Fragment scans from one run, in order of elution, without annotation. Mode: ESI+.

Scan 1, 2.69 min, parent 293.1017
pk 131.0490 100
pk 64.0045 14
pk 81.0339 11
pk 103.0542 7
pk 105.0337 6
pk 132.0522 6
pk 69.0340 6
pk 83.0497 5
pk 85.0288 4
pk 109.0286 4

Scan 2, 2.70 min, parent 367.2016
pk 367.2011 100
pk 335.1748 50
pk 258.1119 28
pk 122.0964 21
pk 58.0657 12
pk 307.1797 11
pk 114.0913 10
pk 336.1776 8
pk 174.0912 7
pk 198.0910 7
pk 270.1116 4
pk 226.0855 4
pk 296.1272 2
pk 259.1154 2

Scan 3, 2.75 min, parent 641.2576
pk 189.0519 100
pk 444.1745 36
pk 190.0586 16
pk 429.1524 14
pk 641.2530 9
pk 445.1791 9
pk 114.0915 6
pk 111.0420 3
pk 430.1555 3

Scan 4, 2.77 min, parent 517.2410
pk 323.0730 100
pk 114.0912 44
pk 517.2344 16
pk 147.0438 13
pk 209.1643 10
pk 324.0772 9
pk 177.0546 5
pk 228.1586 5
pk 321.0580 4
pk 96.0814 3
pk 107.0856 3
pk 131.0493 3
pk 431.7413 3
pk 95.0854 2

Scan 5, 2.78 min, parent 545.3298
pk 371.2034 100
pk 545.3290 100
pk 197.1144 32
pk 114.0915 19
pk 372.2076 12
pk 63.9747 10
pk 63.9786 9
pk 365.2651 6
pk 174.0551 4
pk 96.0811 2

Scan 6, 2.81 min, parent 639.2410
pk 412.1476 100
pk 189.0517 65
pk 114.0912 35
pk 205.0469 34
pk 397.1228 33
pk 427.1328 25
pk 394.1368 24
pk 413.1520 22
pk 442.1579 21
pk 64.9526 21
pk 639.2357 20
pk 382.1343 18
pk 234.0852 10
pk 411.1407 7

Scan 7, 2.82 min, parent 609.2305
pk 412.1479 100
pk 397.1249 32
pk 394.1373 28
pk 382.1375 23
pk 609.2251 22
pk 413.1519 17
pk 379.1139 9
pk 411.1400 9
pk 383.1435 8
pk 114.0911 7
pk 363.1175 7
pk 381.1288 6
pk 395.1417 5
pk 398.1278 5

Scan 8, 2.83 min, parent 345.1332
pk 299.0914 100
pk 267.1013 42
pk 269.0802 27
pk 239.0698 26
pk 111.0441 23
pk 296.1035 23
pk 139.0388 23
pk 239.1063 23
pk 268.0723 23
pk 284.1036 20
pk 300.0950 15
pk 271.0961 15
pk 256.0726 15
pk 327.1220 14

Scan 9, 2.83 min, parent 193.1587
pk 175.1479 100
pk 133.1010 55
pk 109.1013 47
pk 119.0855 45
pk 83.0495 41
pk 55.0549 35
pk 193.1585 28
pk 81.0702 27
pk 95.0858 27
pk 135.1165 21
pk 137.0959 19
pk 69.0704 16
pk 105.0700 15
pk 147.1165 15

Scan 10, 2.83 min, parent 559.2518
pk 349.0889 100
pk 350.0934 9
pk 347.0744 7
pk 114.0915 6
pk 379.2444 2

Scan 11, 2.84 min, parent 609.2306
pk 412.1484 100
pk 413.1522 42
pk 397.1251 31
pk 394.1381 27
pk 382.1375 27
pk 383.1432 16
pk 609.2275 15
pk 395.1423 13
pk 379.1148 10
pk 398.1289 10
pk 363.1205 8
pk 381.1300 7
pk 411.1409 7
pk 114.0914 7

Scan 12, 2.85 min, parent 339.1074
pk 177.0543 100
pk 145.0282 42
pk 81.0339 15
pk 178.0576 7
pk 85.0288 7
pk 109.0285 7
pk 69.0340 4
pk 146.0316 3
pk 99.0442 2
pk 117.0336 2
pk 321.0959 2

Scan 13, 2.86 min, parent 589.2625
pk 379.0995 100
pk 589.2607 68
pk 380.1024 11
pk 114.0913 6
pk 377.0840 6

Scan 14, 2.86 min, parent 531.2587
pk 177.0544 100
pk 145.0282 29
pk 137.0959 15
pk 95.0857 7
pk 178.0577 7
pk 109.1012 4
pk 114.0912 3
pk 67.0547 3
pk 121.1012 2
pk 117.0334 2
pk 107.0856 2
pk 83.0494 2
pk 119.0855 2
pk 135.1170 2

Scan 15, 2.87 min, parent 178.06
pk 145.0282 100
pk 117.0335 43
pk 149.0595 21
pk 146.0315 20
pk 89.0388 8
pk 118.0368 6
pk 178.0577 5
pk 135.0441 4
pk 150.0629 4
pk 134.0360 3
pk 163.0387 3
pk 121.1011 3

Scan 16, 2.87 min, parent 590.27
pk 379.0994 100
pk 590.2651 38
pk 380.1024 28
pk 114.0916 10
pk 377.0834 6
pk 177.0546 5
pk 381.1057 2

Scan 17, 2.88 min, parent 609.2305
pk 412.1490 100
pk 159.0414 68
pk 397.1252 32
pk 177.0545 26
pk 114.0915 24
pk 609.2249 24
pk 189.0517 24
pk 394.1370 19
pk 382.1373 14
pk 413.1504 13
pk 205.0470 7
pk 383.1435 6
pk 367.1151 5
pk 379.1139 5

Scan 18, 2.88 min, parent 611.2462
pk 189.0519 100
pk 414.1636 44
pk 203.0675 43
pk 217.0832 31
pk 413.1561 25
pk 399.1396 12
pk 114.0916 10
pk 611.2403 9
pk 383.1444 8
pk 415.1679 8
pk 204.0743 7
pk 177.0540 7
pk 190.0556 6
pk 159.0410 5

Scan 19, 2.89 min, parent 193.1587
pk 175.1478 100
pk 133.1009 67
pk 109.1012 57
pk 119.0855 52
pk 83.0495 38
pk 55.0548 38
pk 193.1586 35
pk 95.0857 30
pk 135.1166 29
pk 81.0703 27
pk 137.0958 24
pk 105.0699 24
pk 147.1165 22
pk 133.0647 22

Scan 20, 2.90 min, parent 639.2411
pk 412.1486 100
pk 205.0468 45
pk 114.0914 34
pk 189.0517 32
pk 394.1375 31
pk 382.1384 23
pk 639.2384 21
pk 397.1247 19
pk 413.1531 16
pk 411.1390 14
pk 425.1553 13
pk 379.1115 12
pk 442.1584 7
pk 381.1308 5

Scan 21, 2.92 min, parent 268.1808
pk 74.0969 100
pk 195.0914 44
pk 268.1802 14
pk 175.1226 12
pk 196.0947 5
pk 75.1002 3

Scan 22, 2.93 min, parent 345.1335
pk 299.0916 100
pk 267.1013 42
pk 269.0804 33
pk 139.0388 26
pk 239.1062 25
pk 239.0700 25
pk 268.0727 24
pk 296.1039 23
pk 111.0443 22
pk 284.1040 19
pk 300.0945 15
pk 271.0965 14
pk 299.1270 14
pk 198.0673 13

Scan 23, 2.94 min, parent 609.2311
pk 412.1487 100
pk 397.1253 28
pk 394.1386 27
pk 382.1382 22
pk 413.1533 19
pk 609.2300 16
pk 379.1145 9
pk 383.1442 9
pk 411.1416 9
pk 363.1198 7
pk 175.0363 6
pk 395.1435 6
pk 381.1310 6
pk 114.0912 6

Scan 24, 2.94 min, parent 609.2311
pk 412.1487 100
pk 413.1525 45
pk 394.1382 32
pk 397.1252 31
pk 382.1379 25
pk 114.0913 14
pk 609.2308 12
pk 383.1436 11
pk 395.1423 11
pk 398.1287 10
pk 379.1143 10
pk 381.1295 7
pk 411.1412 7
pk 414.1543 6

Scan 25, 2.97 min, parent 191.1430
pk 191.1426 100
pk 109.1012 78
pk 135.0802 73
pk 173.1321 49
pk 131.0853 39
pk 107.0856 33
pk 121.1011 28
pk 133.1010 25
pk 109.0649 18
pk 147.1165 16
pk 149.1323 16
pk 95.0856 15
pk 71.0496 14
pk 105.0699 14

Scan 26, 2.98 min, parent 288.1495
pk 195.0913 100
pk 288.1488 67
pk 94.0653 10
pk 196.0948 8
pk 92.0492 2

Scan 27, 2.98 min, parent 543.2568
pk 349.0886 100
pk 363.2495 29
pk 543.2514 11
pk 350.0914 10
pk 347.0726 8
pk 513.3047 7
pk 381.2623 6
pk 131.0495 5
pk 114.0918 4
pk 364.2555 2

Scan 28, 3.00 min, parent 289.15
pk 195.0913 100
pk 289.1519 23
pk 196.0947 23
pk 94.0653 10
pk 92.0494 3

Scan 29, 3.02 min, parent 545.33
pk 545.3286 100
pk 63.9183 14
pk 371.2024 11
pk 515.3176 8
pk 365.2648 6
pk 114.0914 5
pk 197.1154 4
pk 364.2527 4
pk 63.9148 3
pk 383.2735 3
pk 203.0524 2
pk 366.2694 1
pk 193.1199 1
pk 177.0546 1

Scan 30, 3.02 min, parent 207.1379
pk 137.0957 100
pk 121.1011 98
pk 71.0496 76
pk 184.9687 76
pk 163.1112 69
pk 149.0958 53
pk 207.1378 53
pk 161.1316 48
pk 119.0855 45
pk 165.1269 43
pk 147.1163 39
pk 123.0802 35
pk 109.1013 35
pk 121.0648 35

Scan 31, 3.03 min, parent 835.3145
pk 205.0467 100
pk 425.1562 38
pk 175.0361 23
pk 429.1510 21
pk 455.1670 18
pk 415.1350 16
pk 412.1489 7
pk 206.0500 7
pk 218.0546 4
pk 426.1585 4
pk 189.0517 4
pk 413.1544 4
pk 456.1685 3
pk 835.3069 3

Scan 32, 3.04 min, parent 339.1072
pk 177.0543 100
pk 145.0281 42
pk 81.0339 17
pk 178.0578 8
pk 109.0286 8
pk 85.0287 6
pk 69.0340 5
pk 146.0317 4
pk 321.0976 2
pk 99.0441 2

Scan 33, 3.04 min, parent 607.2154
pk 412.1484 100
pk 397.1254 41
pk 394.1367 34
pk 382.1379 21
pk 379.1147 15
pk 381.1298 14
pk 383.1426 12
pk 413.1528 10
pk 363.1182 10
pk 114.0912 9
pk 201.0510 5
pk 176.0443 5
pk 395.1419 4
pk 393.1283 4

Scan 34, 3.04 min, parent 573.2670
pk 379.0992 100
pk 573.2621 17
pk 380.1041 10
pk 377.0833 7
pk 114.0912 6

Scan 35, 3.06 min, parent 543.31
pk 543.3131 100
pk 363.2493 10
pk 381.2590 7
pk 114.0910 2
pk 362.2383 2
pk 364.2515 1
pk 237.1148 1
pk 174.0537 1
pk 88.9607 1

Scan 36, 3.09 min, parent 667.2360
pk 440.1432 100
pk 425.1186 24
pk 205.0466 23
pk 114.0912 11
pk 441.1422 9
pk 177.0520 9
pk 614.4093 6
pk 589.5057 6
pk 566.4454 6
pk 71.8817 5

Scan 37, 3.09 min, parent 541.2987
pk 541.2955 100
pk 361.2338 76
pk 362.2355 11
pk 331.2224 8
pk 379.2448 8
pk 89.0597 6
pk 511.2841 4
pk 528.6131 2
pk 348.7302 2
pk 60.0452 2

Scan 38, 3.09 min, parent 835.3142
pk 205.0466 100
pk 425.1562 34
pk 429.1512 19
pk 415.1353 14
pk 206.0497 8
pk 412.1480 8
pk 175.0361 7
pk 426.1580 7
pk 189.0520 6
pk 249.0737 5
pk 455.1653 5
pk 457.1823 5
pk 218.0556 4

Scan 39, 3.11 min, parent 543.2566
pk 333.0938 100
pk 543.2542 18
pk 334.0977 13
pk 363.2497 11
pk 359.1664 7
pk 362.2374 7
pk 381.2616 3
pk 114.0913 3
pk 203.0518 3
pk 331.0750 2
pk 513.3046 2

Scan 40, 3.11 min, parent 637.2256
pk 440.1434 100
pk 425.1194 30
pk 441.1465 17
pk 637.2248 13
pk 114.0913 6
pk 175.0363 3
pk 426.1224 3
pk 410.1334 2
pk 439.1326 2

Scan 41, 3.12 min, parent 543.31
pk 543.3153 100
pk 359.1666 40
pk 333.0934 38
pk 363.2484 9
pk 360.1718 6
pk 334.0996 4
pk 193.1209 2
pk 114.0916 2
pk 203.0531 2
pk 333.1294 2
pk 387.1999 2
pk 381.2618 2
pk 239.1605 2
pk 409.2002 1

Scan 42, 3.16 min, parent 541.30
pk 541.2988 100
pk 361.2338 15
pk 379.2466 8
pk 511.2823 5
pk 363.2507 3
pk 385.1817 2
pk 203.0531 2
pk 176.0211 2
pk 523.9937 2

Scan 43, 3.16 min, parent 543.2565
pk 349.0885 100
pk 333.0937 44
pk 543.2525 31
pk 359.1667 14
pk 363.2494 10
pk 350.0923 9
pk 381.2594 9
pk 331.0774 4
pk 347.0721 4
pk 114.0912 3
pk 334.0957 2
pk 258.9913 2
pk 203.0521 2

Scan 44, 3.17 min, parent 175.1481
pk 175.1477 100
pk 119.0854 59
pk 133.1009 52
pk 105.0700 27
pk 81.0702 17
pk 147.1165 15
pk 95.0857 13
pk 69.0703 12
pk 107.0856 9
pk 93.0700 5
pk 91.0545 5
pk 55.0548 4
pk 120.0885 4
pk 134.1040 4

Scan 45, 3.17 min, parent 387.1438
pk 137.0594 100
pk 181.0491 25
pk 191.0696 21
pk 151.0388 18
pk 167.0700 11
pk 173.0596 7
pk 163.0756 4
pk 131.0487 4
pk 138.0634 4
pk 89.0600 3
pk 205.0851 3
pk 83.0857 3
pk 114.0913 3
pk 192.0740 2

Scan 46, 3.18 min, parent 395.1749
pk 98.0966 100
pk 311.1165 55
pk 182.1535 17
pk 312.1198 6
pk 99.0999 5
pk 96.0811 2
pk 293.1073 2

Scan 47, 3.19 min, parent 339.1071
pk 177.0542 100
pk 145.0281 38
pk 81.0339 15
pk 109.0285 8
pk 178.0577 7
pk 85.0287 6
pk 69.0340 4
pk 146.0314 3
pk 99.0442 3

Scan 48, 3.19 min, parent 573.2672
pk 379.0992 100
pk 573.2658 14
pk 380.1016 12
pk 377.0815 8

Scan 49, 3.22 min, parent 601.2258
pk 601.2234 100
pk 114.0911 4
pk 280.7036 3
pk 142.0972 2
pk 106.1224 2
pk 147.0454 2
pk 66.8892 2

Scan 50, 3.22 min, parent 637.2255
pk 440.1433 100
pk 425.1208 26
pk 441.1476 18
pk 637.2242 10
pk 175.0366 5
pk 89.0598 4
pk 410.1350 4
pk 426.1227 4
pk 114.0913 3
pk 395.1098 3
pk 204.0391 2
pk 171.0491 2
pk 110.9552 2
pk 118.1105 2

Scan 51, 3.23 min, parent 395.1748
pk 98.0965 100
pk 311.1164 52
pk 182.1535 16
pk 312.1188 5
pk 99.0999 5
pk 96.0809 3
pk 395.1727 2
pk 57.0705 2

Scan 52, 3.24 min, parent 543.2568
pk 333.0938 100
pk 543.2516 81
pk 331.0784 12
pk 334.0960 11
pk 381.2588 5
pk 363.2516 5
pk 114.0914 4
pk 529.9529 2
pk 485.2708 2
pk 364.2574 2
pk 486.6507 2
pk 333.3914 2
pk 67.9035 2

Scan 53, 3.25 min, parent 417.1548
pk 167.0699 100
pk 181.0491 58
pk 173.0593 26
pk 191.0698 25
pk 417.1554 18
pk 163.0750 7
pk 205.0849 7
pk 131.0485 7
pk 168.0731 6
pk 98.0966 5
pk 107.0492 5
pk 233.0806 5
pk 182.0522 4
pk 145.0645 4

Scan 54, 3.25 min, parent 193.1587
pk 175.1478 100
pk 133.1010 56
pk 119.0853 44
pk 109.1012 43
pk 83.0494 34
pk 95.0857 31
pk 193.1581 29
pk 55.0548 24
pk 135.1168 24
pk 81.0703 23
pk 105.0699 22
pk 137.0957 20
pk 107.0853 18
pk 147.1168 17

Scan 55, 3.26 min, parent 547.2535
pk 177.0541 100
pk 145.0287 16
pk 133.1007 14
pk 178.0576 9
pk 137.0957 4
pk 547.2499 3
pk 493.3792 3
pk 219.7741 2
pk 439.8122 2
pk 268.8227 2
pk 60.0762 2
pk 63.9739 2

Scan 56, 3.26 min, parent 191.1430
pk 107.0856 100
pk 191.1427 89
pk 109.1012 83
pk 121.1010 83
pk 173.1321 56
pk 131.0853 43
pk 133.1009 40
pk 71.0496 38
pk 147.1164 31
pk 105.0698 27
pk 149.1322 25
pk 135.0800 24
pk 145.1008 19
pk 123.0805 19

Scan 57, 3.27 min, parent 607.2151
pk 410.1328 100
pk 395.1078 22
pk 411.1365 17
pk 607.2128 4
pk 177.0536 4
pk 114.0917 4
pk 325.8165 4
pk 345.1328 3

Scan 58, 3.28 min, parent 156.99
pk 125.0024 100
pk 106.9920 64
pk 115.9640 58
pk 97.0078 27
pk 74.9380 17
pk 133.9743 14
pk 78.9974 11
pk 126.9553 7
pk 92.9482 6
pk 53.9397 5
pk 110.0712 4
pk 133.9502 4
pk 72.9375 3
pk 113.9636 3

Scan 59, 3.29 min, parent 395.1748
pk 98.0965 100
pk 311.1163 57
pk 182.1535 16
pk 312.1192 6
pk 99.0998 5
pk 57.0703 2
pk 85.0650 2
pk 96.0810 2
pk 114.0912 2
pk 395.1725 2
pk 294.0896 2

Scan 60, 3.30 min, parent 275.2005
pk 133.1009 100
pk 275.1996 94
pk 119.0853 76
pk 147.1162 71
pk 105.0700 62
pk 81.0702 59
pk 93.0700 50
pk 95.0857 45
pk 91.0545 39
pk 107.0855 39
pk 109.1011 32
pk 69.0703 30
pk 131.0853 29
pk 67.0546 29

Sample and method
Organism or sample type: Euphorbiaceae
MS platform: Q-Exactive Plus
Preparation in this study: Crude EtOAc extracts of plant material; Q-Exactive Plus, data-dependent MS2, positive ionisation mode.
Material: plant crude extract
Method: Q-Exactive Plus, ddMS2, positive mode
Setting: New Caledonia
Extract: ethyl acetate
Data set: New Caledonian Euphorbiaceae part1
